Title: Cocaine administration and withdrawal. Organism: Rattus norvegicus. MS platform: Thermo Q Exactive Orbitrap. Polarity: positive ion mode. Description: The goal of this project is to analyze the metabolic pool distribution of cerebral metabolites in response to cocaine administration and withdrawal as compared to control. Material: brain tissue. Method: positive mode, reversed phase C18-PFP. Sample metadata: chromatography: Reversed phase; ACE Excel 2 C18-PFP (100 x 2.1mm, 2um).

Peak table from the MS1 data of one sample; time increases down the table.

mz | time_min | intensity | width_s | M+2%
145.2 | 5.06 | 1.5e5 | 20 | -
540.1 | 5.09 | 3.5e5 | 2 | 7
341.9 | 5.09 | 2.8e5 | 2 | -
246.1 | 5.11 | 2.0e5 | 2 | -
277.9 | 5.11 | 2.0e5 | 2 | -
229.2 | 5.11 | 1.3e5 | 3 | -
283.2 | 5.11 | 1.2e5 | 3 | -
260.0 | 5.12 | 2.0e5 | 2 | -
198.1 | 5.12 | 1.2e5 | 13 | -
324.4 | 5.14 | 1.4e6 | 2 | 3
323.5 | 5.14 | 2.6e5 | 2 | -
346.3 | 5.14 | 1.6e5 | 2 | -
332.0 | 5.16 | 7.6e5 | 2 | -
337.2 | 5.16 | 3.5e5 | 3 | -
612.1 | 5.17 | 1.3e5 | 3 | 25
329.8 | 5.22 | 2.2e5 | 4 | -
378.2 | 5.23 | 1.2e7 | 2 | 3
361.1 | 5.23 | 3.4e6 | 2 | 3
383.3 | 5.23 | 1.5e6 | 2 | 3
330.0 | 5.23 | 2.7e5 | 3 | -
335.2 | 5.23 | 1.4e5 | 4 | -
461.2 | 5.23 | 1.3e5 | 2 | -
360.5 | 5.24 | 4.0e5 | 4 | -
313.1 | 5.24 | 1.2e5 | 2 | -
334.1 | 5.25 | 4.0e5 | 2 | -
279.0 | 5.25 | 2.7e5 | 4 | -
339.3 | 5.25 | 1.8e5 | 2 | -
87.1 | 5.30 | 5.1e5 | 24 | -
102.2 | 5.31 | 4.4e5 | 6 | -
290.1 | 5.31 | 1.9e5 | 3 | 14
165.0 | 5.31 | 1.5e5 | 26 | -
206.2 | 5.31 | 1.3e5 | 3 | -
186.2 | 5.31 | 1.3e5 | 6 | -
198.9 | 5.33 | 2.7e5 | 7 | -
450.3 | 5.36 | 1.6e7 | 2 | 4
433.1 | 5.36 | 4.6e6 | 2 | 4
455.4 | 5.36 | 3.6e6 | 2 | 4
492.1 | 5.36 | 2.2e5 | 3 | -
236.4 | 5.36 | 1.3e5 | 2 | -
520.5 | 5.44 | 1.3e5 | 2 | -
394.2 | 5.45 | 1.9e5 | 2 | -
478.3 | 5.45 | 1.2e5 | 2 | -
522.3 | 5.45 | 1.4e7 | 2 | 6
505.2 | 5.45 | 2.8e6 | 2 | 7
281.3 | 5.45 | 1.7e5 | 2 | -
527.5 | 5.46 | 3.2e6 | 2 | 5
504.5 | 5.46 | 3.7e5 | 2 | -
564.1 | 5.46 | 2.2e5 | 2 | 23
96.2 | 5.46 | 1.7e5 | 2 | -
264.4 | 5.46 | 1.2e5 | 2 | -
280.2 | 5.46 | 1.2e5 | 2 | -
370.2 | 5.47 | 2.9e5 | 2 | -
346.1 | 5.51 | 1.8e5 | 2 | -
186.2 | 5.51 | 1.5e5 | 28 | -
642.3 | 5.51 | 1.2e5 | 2 | -
396.2 | 5.53 | 5.3e5 | 2 | 5
401.4 | 5.53 | 1.9e5 | 2 | 11
594.3 | 5.55 | 9.2e6 | 2 | 6
576.6 | 5.55 | 2.7e5 | 2 | -
480.3 | 5.55 | 2.5e5 | 2 | 13
599.5 | 5.55 | 2.2e6 | 2 | 7
577.3 | 5.55 | 1.2e6 | 2 | 10
372.2 | 5.55 | 3.5e5 | 2 | -
320.2 | 5.55 | 1.8e5 | 2 | -
636.2 | 5.55 | 1.3e5 | 2 | -
377.4 | 5.55 | 1.2e5 | 2 | -
666.4 | 5.63 | 5.0e6 | 2 | 11
671.6 | 5.63 | 1.4e6 | 2 | 10
649.2 | 5.63 | 6.0e5 | 2 | 9
344.9 | 5.63 | 1.3e5 | 3 | -
353.4 | 5.64 | 1.3e5 | 3 | 26
348.1 | 5.65 | 2.0e5 | 3 | -
322.2 | 5.65 | 1.2e5 | 2 | -
374.1 | 5.68 | 7.7e5 | 2 | -
379.4 | 5.68 | 2.6e5 | 2 | -
738.4 | 5.73 | 1.1e6 | 2 | 12
378.3 | 5.73 | 4.2e5 | 2 | -
743.7 | 5.73 | 2.1e5 | 3 | 16
380.8 | 5.73 | 1.6e5 | 1 | -
160.9 | 5.80 | 2.1e5 | 28 | -
822.5 | 5.80 | 1.9e5 | 21 | -
414.5 | 5.83 | 2.3e5 | 3 | -
810.4 | 5.83 | 2.0e5 | 3 | 13
849.5 | 5.83 | 1.8e5 | 8 | -
610.3 | 5.83 | 1.2e5 | 9 | -
369.4 | 5.84 | 1.3e5 | 5 | -
391.1 | 5.85 | 2.2e5 | 2 | -
413.4 | 5.85 | 1.3e5 | 2 | -
376.1 | 5.86 | 9.7e5 | 2 | -
738.8 | 5.86 | 4.0e5 | 3 | 9
848.4 | 5.86 | 3.2e5 | 8 | -
381.4 | 5.86 | 3.1e5 | 2 | 10
371.1 | 5.86 | 2.4e5 | 3 | 21
608.4 | 5.86 | 1.3e5 | 23 | -
167.1 | 5.86 | 1.3e5 | 21 | -
388.1 | 5.86 | 2.5e5 | 2 | -
359.2 | 5.86 | 1.7e5 | 2 | -
811.0 | 5.93 | 6.2e6 | 4 | 16
417.4 | 5.93 | 6.0e5 | 4 | 6
809.0 | 5.93 | 2.5e5 | 4 | -
805.2 | 5.94 | 1.4e7 | 3 | -
810.1 | 5.94 | 1.8e6 | 2 | -
411.4 | 5.94 | 1.0e6 | 2 | -
454.0 | 5.94 | 3.5e5 | 4 | -
603.7 | 5.94 | 1.5e5 | 2 | -
412.9 | 5.94 | 1.2e5 | 4 | -
805.5 | 5.95 | 1.5e7 | 4 | -
395.2 | 5.95 | 8.2e6 | 4 | 4
620.4 | 5.95 | 4.9e5 | 3 | -
410.3 | 5.95 | 1.7e5 | 6 | -
619.3 | 5.95 | 1.5e5 | 3 | -
826.6 | 5.96 | 1.4e5 | 5 | -
200.8 | 6.01 | 1.8e5 | 19 | -
172.9 | 6.02 | 1.1e6 | 4 | -
204.8 | 6.02 | 1.1e6 | 4 | -
174.9 | 6.02 | 6.7e5 | 4 | -
328.7 | 6.02 | 5.2e5 | 4 | -
326.7 | 6.02 | 4.9e5 | 4 | -
330.7 | 6.02 | 4.4e5 | 4 | -
177.0 | 6.02 | 3.8e5 | 4 | -
288.5 | 6.02 | 2.5e5 | 1 | -
329.9 | 6.02 | 2.1e5 | 4 | -
268.7 | 6.02 | 1.9e5 | 15 | -
208.7 | 6.02 | 4.6e5 | 4 | -
198.8 | 6.02 | 4.2e5 | 5 | -
282.6 | 6.02 | 2.7e5 | 15 | -
332.7 | 6.02 | 2.0e5 | 4 | -
161.0 | 6.02 | 2.0e5 | 4 | -
256.8 | 6.02 | 1.9e5 | 5 | 16
274.3 | 6.02 | 1.2e5 | 3 | -
328.0 | 6.02 | 1.2e5 | 4 | -
206.6 | 6.03 | 6.8e5 | 4 | -
204.1 | 6.03 | 2.4e5 | 4 | -
207.9 | 6.03 | 2.1e5 | 5 | -
410.9 | 6.08 | 1.9e5 | 2 | -
822.4 | 6.08 | 1.5e5 | 14 | -
668.1 | 6.17 | 1.4e5 | 12 | -
848.4 | 6.20 | 5.5e5 | 12 | 19
186.9 | 6.20 | 3.1e5 | 8 | -
608.3 | 6.20 | 1.6e5 | 16 | -
288.5 | 6.21 | 1.2e5 | 3 | -
181.0 | 6.26 | 5.2e5 | 7 | -
139.1 | 6.26 | 2.7e5 | 5 | -
206.8 | 6.26 | 1.8e5 | 2 | -
208.7 | 6.26 | 1.3e5 | 3 | -
167.0 | 6.26 | 1.3e5 | 8 | -
96.0 | 6.26 | 1.8e5 | 3 | -
172.2 | 6.26 | 1.3e5 | 3 | -
125.1 | 6.27 | 1.9e5 | 5 | -
212.6 | 6.27 | 1.6e5 | 8 | -
180.3 | 6.29 | 1.9e5 | 28 | -
182.0 | 6.29 | 3.2e5 | 5 | -
194.0 | 6.30 | 1.6e5 | 12 | -
164.2 | 6.30 | 1.4e5 | 19 | -
195.8 | 6.31 | 2.0e6 | 9 | 6
96.9 | 6.38 | 1.3e6 | 13 | -
165.0 | 6.40 | 2.4e5 | 22 | -
96.0 | 6.41 | 1.3e5 | 7 | -
96.2 | 6.48 | 1.3e5 | 3 | -
209.8 | 6.57 | 2.0e5 | 34 | -
